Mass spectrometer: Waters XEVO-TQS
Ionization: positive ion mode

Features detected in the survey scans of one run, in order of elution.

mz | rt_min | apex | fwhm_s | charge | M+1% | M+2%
60.676 | 0.80 | 1.0e7 | 14 | - | - | -
60.932 | 0.80 | 1.0e7 | 14 | - | - | -
60.612 | 0.80 | 8.3e6 | 14 | - | - | -
60.484 | 0.80 | 8.1e6 | 14 | - | - | -
175.824 | 0.80 | 5.1e6 | 14 | - | - | -
174.287 | 0.80 | 4.7e6 | 8 | - | - | -
176.144 | 0.80 | 3.8e6 | 12 | - | - | -
176.849 | 0.80 | 2.9e6 | 37 | - | - | -
217.897 | 0.80 | 2.8e6 | 31 | - | - | -
216.872 | 0.80 | 2.6e6 | 18 | - | - | -
175.248 | 0.80 | 2.3e6 | 12 | - | - | -
171.405 | 0.80 | 2.3e6 | 29 | - | - | -
175.504 | 0.80 | 2.2e6 | 16 | - | - | -
135.031 | 0.80 | 2.1e6 | 14 | - | - | -
194.779 | 0.80 | 1.9e6 | 12 | - | - | -
142.908 | 0.80 | 1.9e6 | 20 | - | - | -
189.144 | 0.80 | 1.9e6 | 16 | - | - | -
56.321 | 0.80 | 1.9e6 | 10 | - | - | -
58.242 | 0.80 | 1.8e6 | 8 | - | - | -
190.937 | 0.80 | 1.7e6 | 18 | - | - | -
58.306 | 0.80 | 1.7e6 | 10 | - | - | -
117.931 | 0.80 | 1.7e6 | 24 | - | - | -
73.998 | 0.80 | 1.6e6 | 10 | - | - | -
227.566 | 0.80 | 1.6e6 | 20 | - | - | -
194.523 | 0.80 | 1.6e6 | 14 | - | - | -
156.996 | 0.80 | 1.5e6 | 14 | - | - | -
149.632 | 0.80 | 1.5e6 | 16 | - | - | -
178.257 | 0.80 | 1.3e6 | 12 | - | - | -
219.369 | 0.83 | 2.5e6 | 47 | - | - | -
194.587 | 0.83 | 2.4e6 | 27 | - | - | -
195.099 | 0.83 | 2.4e6 | 12 | - | - | -
134.582 | 0.83 | 2.2e6 | 18 | - | - | -
195.740 | 0.83 | 2.0e6 | 20 | - | - | -
118.060 | 0.83 | 2.0e6 | 33 | - | - | -
170.829 | 0.83 | 1.8e6 | 43 | - | - | -
118.316 | 0.83 | 1.6e6 | 18 | - | - | -
117.547 | 0.83 | 1.4e6 | 22 | - | - | -
218.857 | 0.87 | 2.2e6 | 37 | - | - | -
158.982 | 0.87 | 2.2e6 | 41 | - | - | -
189.208 | 0.87 | 1.9e6 | 29 | - | - | -
